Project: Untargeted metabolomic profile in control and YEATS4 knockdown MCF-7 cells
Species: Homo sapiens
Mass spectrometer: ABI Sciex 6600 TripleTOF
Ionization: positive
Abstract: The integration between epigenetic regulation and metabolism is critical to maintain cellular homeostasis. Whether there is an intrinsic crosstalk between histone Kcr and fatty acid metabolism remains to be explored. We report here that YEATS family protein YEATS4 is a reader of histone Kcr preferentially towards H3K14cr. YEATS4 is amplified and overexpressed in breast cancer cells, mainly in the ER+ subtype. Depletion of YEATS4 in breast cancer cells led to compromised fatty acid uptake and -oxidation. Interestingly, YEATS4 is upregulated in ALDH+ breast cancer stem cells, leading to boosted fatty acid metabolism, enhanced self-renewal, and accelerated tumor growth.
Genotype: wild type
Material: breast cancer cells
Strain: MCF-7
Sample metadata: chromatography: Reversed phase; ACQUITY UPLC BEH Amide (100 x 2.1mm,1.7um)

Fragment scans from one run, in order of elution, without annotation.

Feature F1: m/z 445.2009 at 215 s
1) 60.0599;11
2) 73.0469;11
3) 120.8989;11
4) 137.0492;34
5) 152.0639;11
6) 154.9369;11
7) 160.0852;23
8) 174.0419;11
9) 184.0051;11
10) 198.9571;11
11) 214.9605;23
12) 226.9568;11
13) 249.0349;11
14) 264.2186;11
15) 278.7055;10
16) 282.9233;10
17) 283.1385;10
18) 284.9006;10
19) 285.2281;10
20) 289.7173;10
21) 289.8919;10
22) 290.8427;10
23) 292.0951;10
24) 299.9218;10
25) 300.3064;10
26) 310.2608;11
27) 312.9326;100
28) 316.2953;11
29) 324.9922;11
30) 330.9478;23
31) 341.0198;11
32) 355.0087;23
33) 378.9612;11
34) 384.9570;34
35) 430.3510;11
36) 435.7057;11

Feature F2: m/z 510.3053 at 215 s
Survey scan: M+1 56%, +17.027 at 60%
1) 77.8883;25
2) 258.8120;25
3) 311.2542;25
4) 312.9251;25
5) 325.2964;100
6) 331.3033;21
7) 333.2271;21
8) 334.2464;21
9) 334.6807;21
10) 334.9147;21
11) 335.1308;21
12) 338.2821;25
13) 339.8762;21
14) 343.3986;21
15) 344.2090;21
16) 344.7385;21
17) 344.9003;21
18) 345.0021;21
19) 349.8166;21
20) 352.2839;21
21) 353.2209;21
22) 354.3285;21
23) 354.9425;25
24) 356.1270;21
25) 358.9332;21
26) 360.8741;25
27) 365.9322;21
28) 366.3383;21
29) 367.8704;21
30) 375.7834;21
31) 377.0321;21
32) 379.3607;21
33) 384.9625;25
34) 398.4100;25
35) 399.0106;25
36) 414.0450;25

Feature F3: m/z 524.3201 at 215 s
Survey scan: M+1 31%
1) 69.0704;2
2) 83.0873;2
3) 88.0384;4
4) 111.1211;2
5) 149.1372;4
6) 260.0706;4
7) 265.2567;5
8) 338.2640;2
9) 339.3013;100

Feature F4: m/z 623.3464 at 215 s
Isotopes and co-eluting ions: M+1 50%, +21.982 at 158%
1) 69.9538;10
2) 93.0677;10
3) 224.8487;10
4) 240.2950;10
5) 289.2582;21
6) 294.7938;10
7) 339.3091;100
8) 339.9617;10
9) 363.3050;41
10) 377.2751;9
11) 386.3038;9
12) 391.0916;9
13) 393.9121;9
14) 406.0199;9
15) 407.0400;10
16) 408.8397;9
17) 409.0016;9
18) 411.4068;9
19) 437.7615;9
20) 447.8190;9
21) 451.0069;9
22) 451.5204;9
23) 455.0061;9
24) 457.6780;9
25) 458.2374;9
26) 466.3779;9
27) 470.2373;9
28) 470.9385;9
29) 471.8051;9
30) 472.7213;10
31) 475.0035;9
32) 476.0669;9
33) 502.9795;10
34) 518.2798;10
35) 603.4904;10
36) 613.4814;10

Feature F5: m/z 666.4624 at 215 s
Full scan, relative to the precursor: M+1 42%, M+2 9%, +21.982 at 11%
1) 86.0976;8
2) 128.8523;8
3) 184.0775;100
4) 282.2311;4
5) 295.2066;4
6) 340.4179;4
7) 389.3011;17
8) 411.3441;4
9) 412.2025;4
10) 412.4394;4
11) 418.8315;4
12) 420.4005;4
13) 423.7005;4
14) 425.4409;4
15) 425.7859;4
16) 427.8066;4
17) 431.9734;4
18) 461.1059;4
19) 486.4443;4
20) 487.1668;4
21) 491.7404;4
22) 492.1144;4
23) 493.7807;4
24) 494.7461;4
25) 495.0619;4
26) 495.5217;4
27) 496.3416;4
28) 499.5467;4
29) 501.3167;4
30) 503.8119;4
31) 504.8408;4
32) 507.6677;4
33) 546.9421;4
34) 623.3333;4
35) 631.7686;4
36) 666.4540;73

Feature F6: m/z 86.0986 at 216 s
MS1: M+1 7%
1) 41.0307;7
2) 42.0379;7
3) 43.0434;13
4) 44.9157;6
5) 46.9048;6
6) 55.0438;7
7) 56.0514;100
8) 56.9727;6
9) 58.0673;13
10) 59.0740;6
11) 60.0839;6
12) 61.9158;6
13) 63.0132;6
14) 63.9661;6
15) 64.9625;6
16) 68.9058;6
17) 69.0062;7
18) 69.9574;6
19) 70.0667;20
20) 71.0726;27
21) 72.9641;6
22) 78.1006;6
23) 78.9324;6
24) 80.0451;6
25) 81.0605;6
26) 82.0542;6

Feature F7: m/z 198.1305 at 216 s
1) 54.9854;5
2) 56.0504;3
3) 57.0459;5
4) 71.9533;3
5) 74.9328;3
6) 98.0724;5
7) 98.9777;100
8) 153.0656;3

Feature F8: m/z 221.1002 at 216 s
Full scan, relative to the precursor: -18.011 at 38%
1) 41.0397;29
2) 47.0194;29
3) 52.9363;29
4) 54.9760;29
5) 55.0772;29
6) 59.0535;33
7) 67.0312;67
8) 74.9328;33
9) 87.0981;67
10) 98.0737;33
11) 98.9777;100
12) 130.0725;33
13) 131.0778;33
14) 132.0466;100
15) 148.0546;33
16) 149.0223;29
17) 150.0827;29
18) 152.0710;29
19) 156.1551;29
20) 157.0767;33
21) 158.0717;67
22) 159.0858;29
23) 160.0995;29
24) 163.0955;29
25) 166.1464;29
26) 171.0532;29
27) 173.2198;29
28) 178.1504;29
29) 179.0575;29
30) 180.9998;29
31) 182.7985;29
32) 183.9728;29
33) 186.0775;67
34) 186.7913;29
35) 189.0995;67
36) 207.0746;33

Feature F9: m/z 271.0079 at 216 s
1) 56.9663;13
2) 100.9928;26
3) 110.9774;3
4) 120.0875;2
5) 122.0622;4
6) 123.0689;2
7) 124.0797;6
8) 128.9896;27
9) 134.0648;38
10) 136.0787;2
11) 140.0750;5
12) 149.0755;14
13) 150.0586;28
14) 152.0744;100
15) 163.0901;9
16) 164.0769;2
17) 166.0794;4
18) 173.0774;2
19) 175.0948;9
20) 176.1004;40
21) 193.0996;2
22) 194.1145;2
23) 198.9889;2
24) 209.0815;2
25) 219.0847;21
26) 220.0926;4
27) 227.0924;5
28) 237.1034;3

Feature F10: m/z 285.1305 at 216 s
1) 55.0188;8
2) 70.0597;8
3) 89.9089;15
4) 98.9763;15
5) 100.9914;8
6) 117.0606;15
7) 119.0410;8
8) 124.0734;8
9) 124.9877;8
10) 128.9976;8
11) 134.0648;15
12) 136.0656;58
13) 137.0674;100
14) 138.0795;8
15) 139.1351;15
16) 140.0766;8
17) 147.9691;8
18) 149.0721;15
19) 150.0603;15
20) 152.0762;69
21) 153.0813;15
22) 156.9499;8
23) 162.0866;8
24) 163.0901;8
25) 173.0626;8
26) 175.0985;8
27) 176.1023;15
28) 184.9500;15
29) 193.0957;8
30) 198.9750;8
31) 219.0888;8
32) 220.0947;15
33) 225.1017;8
34) 225.9734;15
35) 253.0833;8
36) 268.1073;15

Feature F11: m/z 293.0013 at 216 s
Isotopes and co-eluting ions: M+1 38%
1) 68.9326;50
2) 91.0572;50
3) 123.0439;50
4) 135.0005;50
5) 136.0672;100
6) 137.0592;100
7) 139.0291;50
8) 143.0429;50
9) 157.0327;50
10) 159.0184;50
11) 160.9560;50
12) 175.0874;50
13) 177.0734;43
14) 180.0462;43
15) 181.1643;43
16) 182.8384;43
17) 185.1336;43
18) 186.0641;43
19) 188.0766;43
20) 189.0164;43
21) 190.9651;43
22) 193.1113;43
23) 195.2302;43
24) 199.8542;43
25) 204.1485;43
26) 205.9376;43
27) 207.1454;43
28) 209.1893;50
29) 211.0145;43
30) 216.0230;50
31) 235.9643;50
32) 248.1908;50
33) 252.1318;50
34) 259.1423;50
35) 274.8921;50
36) 288.9453;50

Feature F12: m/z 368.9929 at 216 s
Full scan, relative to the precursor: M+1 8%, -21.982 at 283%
1) 145.0789;40
2) 152.0536;20
3) 175.0874;20
4) 189.0164;40
5) 196.9443;20
6) 198.9710;20
7) 211.1370;20
8) 214.9626;100
9) 226.9590;20
10) 234.2662;20
11) 235.0563;17
12) 236.9411;40
13) 237.2072;17
14) 238.1215;17
15) 240.1165;17
16) 240.9797;17
17) 241.1608;17
18) 242.0564;17
19) 246.7383;20
20) 254.9424;20
21) 258.7443;17
22) 259.9143;17
23) 260.2724;17
24) 260.8350;17
25) 266.9534;17
26) 267.9854;20
27) 269.1992;17
28) 269.8105;17
29) 270.8365;17
30) 273.7794;17
31) 278.9543;20
32) 286.9849;80
33) 304.9983;20
34) 308.9676;20
35) 327.0224;20
36) 350.9980;20

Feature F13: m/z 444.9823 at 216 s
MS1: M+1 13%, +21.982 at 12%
1) 100.0122;25
2) 101.0635;25
3) 137.0477;100
4) 147.0695;50
5) 160.0782;75
6) 251.0907;25
7) 260.7374;25
8) 272.3210;25
9) 286.9802;21
10) 289.3611;21
11) 290.7349;21
12) 294.9339;25
13) 295.2453;21
14) 296.9720;21
15) 298.1162;21
16) 299.9706;21
17) 300.9791;21
18) 303.9316;21
19) 304.1178;21
20) 304.6941;21
21) 309.0219;21
22) 312.9427;25
23) 325.1520;25
24) 327.3910;21
25) 327.7395;21
26) 327.9838;21
27) 328.8089;21
28) 328.9363;21
29) 331.0553;21
30) 331.2880;21
31) 332.0047;21
32) 341.0251;50
33) 342.7297;25
34) 354.9665;25
35) 384.9517;25
36) 401.4765;25

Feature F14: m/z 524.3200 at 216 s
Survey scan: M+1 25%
1) 83.0861;3
2) 95.0892;3
3) 106.0515;3
4) 111.1211;3
5) 123.1219;3
6) 155.0157;3
7) 339.3014;100
8) 352.2920;6
9) 384.0505;3

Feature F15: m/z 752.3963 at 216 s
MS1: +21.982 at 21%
1) 88.0437;7
2) 120.0875;15
3) 123.1328;7
4) 126.0300;7
5) 133.0935;7
6) 184.0833;15
7) 214.2400;7
8) 216.2317;7
9) 220.1135;7
10) 247.2441;15
11) 266.7238;7
12) 302.1506;7
13) 319.1713;7
14) 321.1377;22
15) 339.3040;50
16) 344.2587;7
17) 350.9637;7
18) 360.2445;7
19) 406.2240;22
20) 427.1298;7
21) 431.8656;7
22) 432.2628;15
23) 434.2286;100
24) 443.4078;7
25) 524.3607;7
26) 530.2858;7
27) 533.3096;87
28) 545.9732;7
29) 562.3024;7
30) 572.9128;7
31) 579.3287;22
32) 643.9681;7
33) 647.3463;7
34) 648.3192;7
35) 734.3875;22
36) 735.3590;22

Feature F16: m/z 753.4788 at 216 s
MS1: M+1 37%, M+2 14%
1) 72.0761;14
2) 120.0875;14
3) 133.9769;14
4) 159.0769;14
5) 184.0776;28
6) 267.9209;14
7) 319.1688;14
8) 321.1352;14
9) 322.1660;14
10) 349.0969;14
11) 381.2163;14
12) 393.1846;14
13) 406.2354;14
14) 432.2599;14
15) 434.2286;55
16) 435.2307;69
17) 526.4932;14
18) 533.3031;55
19) 534.3064;69
20) 562.3290;14
21) 580.2796;14
22) 602.9695;28
23) 612.7231;14
24) 630.3461;14
25) 647.3391;14
26) 647.9257;14
27) 648.3192;14
28) 663.0048;14
29) 674.4819;14
30) 675.5005;28
31) 709.4852;14
32) 718.3358;14
33) 734.3761;42
34) 735.3666;28
35) 736.3807;28
36) 753.4802;100

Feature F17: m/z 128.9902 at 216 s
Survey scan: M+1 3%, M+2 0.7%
1) 42.0361;14
2) 43.0536;14
3) 44.0095;14
4) 52.9087;14
5) 55.0584;14
6) 56.0514;33
7) 56.9652;100
8) 57.0852;14
9) 57.8939;14
10) 60.0534;14
11) 61.0211;14
12) 61.9567;14
13) 63.0020;16
14) 68.0464;14
15) 70.0703;14
16) 74.0038;14
17) 74.9036;14
18) 81.0453;65
19) 82.0529;65
20) 83.0630;33
21) 84.0844;81
22) 87.0824;14
23) 88.9255;14
24) 95.0590;14
25) 99.9574;14
26) 100.9956;16
27) 102.1358;14
28) 103.8960;14
29) 106.0920;14
30) 107.9456;14
31) 109.9627;14
32) 111.0648;16
33) 115.0801;14
34) 118.9000;14
35) 119.8904;14
36) 121.1308;14

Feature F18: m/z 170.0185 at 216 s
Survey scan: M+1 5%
1) 56.9663;100
2) 68.0533;5
3) 70.0656;3
4) 83.0630;5
5) 92.0536;3
6) 93.0582;2
7) 96.0495;2
8) 100.9900;7
9) 107.0597;2
10) 110.9774;2
11) 111.0930;2
12) 124.0891;2
13) 128.9864;2

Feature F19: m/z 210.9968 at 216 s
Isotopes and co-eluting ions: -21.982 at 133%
1) 56.9652;100
2) 100.9928;56
3) 110.9789;6
4) 128.9880;24

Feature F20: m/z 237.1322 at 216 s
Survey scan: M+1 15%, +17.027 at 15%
1) 42.0370;4
2) 44.0524;30
3) 44.9251;3
4) 45.0335;3
5) 56.9674;24
6) 57.0745;4
7) 67.0036;4
8) 80.0526;8
9) 81.9130;4
10) 86.1003;8
11) 93.0623;4
12) 96.0041;4
13) 100.9956;56
14) 103.0226;4
15) 105.0422;4
16) 106.0703;4
17) 107.0626;8
18) 108.0464;12
19) 110.9789;8
20) 119.0088;4
21) 120.0813;100
22) 121.0442;4
23) 123.0595;4
24) 124.0703;4
25) 125.0757;48
26) 127.0433;8
27) 128.9928;12
28) 137.0296;4
29) 149.0258;4
30) 159.1124;4
31) 166.0939;8
32) 176.0594;3
33) 179.0199;4
34) 180.1348;4
35) 193.1679;4
36) 219.1325;4

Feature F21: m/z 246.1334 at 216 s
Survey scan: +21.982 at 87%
1) 42.0342;6
2) 57.0353;3
3) 59.0621;45
4) 60.0817;4
5) 71.0620;3
6) 72.0475;3
7) 76.0439;6
8) 84.0844;4
9) 85.0291;92
10) 91.0585;3
11) 98.9791;12
12) 115.0575;6
13) 117.0666;7
14) 118.0693;51
15) 120.0860;3
16) 130.0693;40
17) 132.0869;6
18) 142.0697;6
19) 143.0765;4
20) 144.0869;28
21) 146.0640;100
22) 159.0946;17
23) 170.0639;50
24) 183.1027;3
25) 187.0968;3
26) 187.9532;3
27) 188.0746;65

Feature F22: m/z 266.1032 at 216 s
1) 45.0354;3
2) 57.0342;3
3) 59.0610;6
4) 71.0181;3
5) 73.0302;4
6) 82.0313;10
7) 83.0348;4
8) 85.0265;4
9) 100.0417;3
10) 101.0239;3
11) 113.0509;3
12) 118.0647;3
13) 119.0410;4
14) 121.0504;3
15) 123.0782;3
16) 131.0343;3
17) 136.0688;100
18) 137.0690;28
19) 146.0640;4
20) 148.0683;34
21) 149.0686;6
22) 150.0603;3
23) 175.0855;3
24) 176.0669;4
25) 177.0697;4
26) 178.0810;3
27) 179.0820;13
28) 188.0766;4
29) 191.0933;3
30) 192.0542;3
31) 218.0873;4
32) 248.1044;6

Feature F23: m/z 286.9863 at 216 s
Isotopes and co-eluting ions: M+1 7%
1) 56.0493;2
2) 64.9851;2
3) 67.0530;2
4) 82.0326;3
5) 86.0963;3
6) 98.9805;3
7) 100.0516;3
8) 101.0281;3
9) 102.0605;3
10) 104.9904;3
11) 110.0718;5
12) 121.0551;3
13) 128.9912;3
14) 136.0656;100
15) 149.0738;3
16) 150.0690;3
17) 152.0623;8
18) 154.9370;8
19) 171.0385;3
20) 172.9498;3
21) 177.0585;3
22) 190.0650;3
23) 196.9561;5
24) 198.0720;2
25) 198.9631;8
26) 214.9668;8
27) 217.0902;3
28) 221.8621;2
29) 222.0171;2
30) 222.8618;2
31) 232.9688;3
32) 244.9424;3
33) 247.1071;5
34) 249.1260;3
35) 265.1058;3
36) 266.1067;3

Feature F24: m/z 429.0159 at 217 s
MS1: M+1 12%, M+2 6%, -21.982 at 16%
1) 45.0722;9
2) 47.0242;9
3) 102.0889;9
4) 125.0867;9
5) 126.0537;9
6) 136.0098;9
7) 140.0916;9
8) 147.0883;9
9) 154.9300;9
10) 195.1811;9
11) 198.9730;9
12) 202.9575;9
13) 226.9696;9
14) 237.0796;9
15) 238.9550;9
16) 241.0080;19
17) 256.9772;38
18) 266.9602;19
19) 274.9876;38
20) 276.7733;9
21) 278.9543;74
22) 284.9648;9
23) 296.9527;9
24) 308.9626;9
25) 316.9857;9
26) 324.9620;9
27) 328.9899;9
28) 338.9934;38
29) 347.0073;100
30) 349.1862;9
31) 356.9896;19
32) 365.0215;9
33) 366.9762;9
34) 369.0008;38
35) 387.0114;28
36) 429.0140;9

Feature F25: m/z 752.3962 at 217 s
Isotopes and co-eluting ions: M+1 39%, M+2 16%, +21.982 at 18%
1) 45.9892;7
2) 54.9542;7
3) 90.9151;7
4) 120.0783;14
5) 175.1097;7
6) 184.0776;14
7) 196.0204;7
8) 205.0612;7
9) 214.1207;14
10) 220.0968;7
11) 238.9507;7
12) 267.1509;7
13) 278.9543;14
14) 302.1506;14
15) 319.1763;7
16) 321.1327;35
17) 345.7910;7
18) 347.0151;14
19) 347.3844;7
20) 360.2365;7
21) 368.9819;7
22) 415.2385;7
23) 432.2424;7
24) 434.0266;7
25) 434.2286;100
26) 434.3750;7
27) 484.9145;7
28) 505.3116;7
29) 533.2933;94
30) 549.7957;7
31) 550.8143;7
32) 562.2957;7
33) 579.3287;21
34) 647.3570;14
35) 734.3837;21
36) 735.3666;21

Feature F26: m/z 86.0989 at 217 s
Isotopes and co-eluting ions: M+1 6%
1) 40.0074;3
2) 41.0272;4
3) 42.0361;8
4) 42.9937;4
5) 43.9434;3
6) 45.0411;3
7) 45.9625;3
8) 47.0088;3
9) 48.0231;3
10) 49.9450;3
11) 51.0616;3
12) 52.9322;3
13) 53.9060;3
14) 56.0504;100
15) 56.9186;3
16) 58.0695;8
17) 58.9046;3
18) 61.0706;3
19) 66.0054;3
20) 68.9724;3
21) 70.0680;4
22) 71.0774;19
23) 72.0499;3
24) 72.9810;3
25) 75.0253;3
26) 79.9345;3
27) 80.9783;3
28) 82.0797;3

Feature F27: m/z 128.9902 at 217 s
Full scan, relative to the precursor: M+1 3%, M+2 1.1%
1) 41.0461;9
2) 42.0352;9
3) 44.0580;9
4) 46.9674;8
5) 50.0235;8
6) 51.0184;8
7) 54.0360;8
8) 55.0584;8
9) 56.0504;36
10) 56.9674;100
11) 57.9474;8
12) 60.0164;8
13) 60.9498;8
14) 62.9653;9
15) 66.0168;8
16) 66.8806;8
17) 67.0485;9
18) 68.0464;9
19) 69.0588;9
20) 70.0680;18
21) 71.0513;9
22) 72.0905;8
23) 75.8810;8
24) 77.9603;8
25) 79.9860;8
26) 81.0491;18
27) 81.9474;8
28) 82.0581;36
29) 83.0605;27
30) 84.0806;60
31) 84.8879;8
32) 86.0690;8
33) 88.9706;8
34) 94.0683;8
35) 99.0113;8
36) 111.0975;9

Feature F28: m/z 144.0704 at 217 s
1) 43.0185;58
2) 56.0514;100
3) 57.0342;57
4) 58.9779;3
5) 70.0656;28
6) 74.0619;10
7) 84.0484;7
8) 98.0599;18
9) 102.0592;5
10) 102.9741;3
11) 144.0684;3

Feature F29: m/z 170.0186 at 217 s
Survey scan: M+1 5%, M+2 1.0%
1) 56.9653;100
2) 70.0668;3
3) 83.0605;6
4) 93.0569;3
5) 96.0744;3
6) 100.9957;10
7) 110.0733;3
8) 124.0907;4

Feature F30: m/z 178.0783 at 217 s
1) 43.0204;20
2) 45.0222;20
3) 50.9501;17
4) 52.0586;17
5) 53.0386;17
6) 56.9642;100
7) 57.9196;20
8) 58.9984;20
9) 61.0091;17
10) 68.0487;20
11) 69.0412;20
12) 73.0290;20
13) 80.0250;20
14) 84.0819;20
15) 88.0147;20
16) 93.0366;20
17) 95.0577;20
18) 100.9999;20
19) 106.0428;20
20) 114.0453;20
21) 115.0289;20
22) 120.1091;20
23) 121.0567;20
24) 132.0773;20
25) 133.0530;40
26) 134.0925;20
27) 135.1116;17
28) 136.0591;40
29) 137.0806;17
30) 140.9797;17
31) 143.0413;20
32) 143.8138;17
33) 148.0683;60
34) 150.0845;20
35) 160.1192;20
36) 161.0381;20
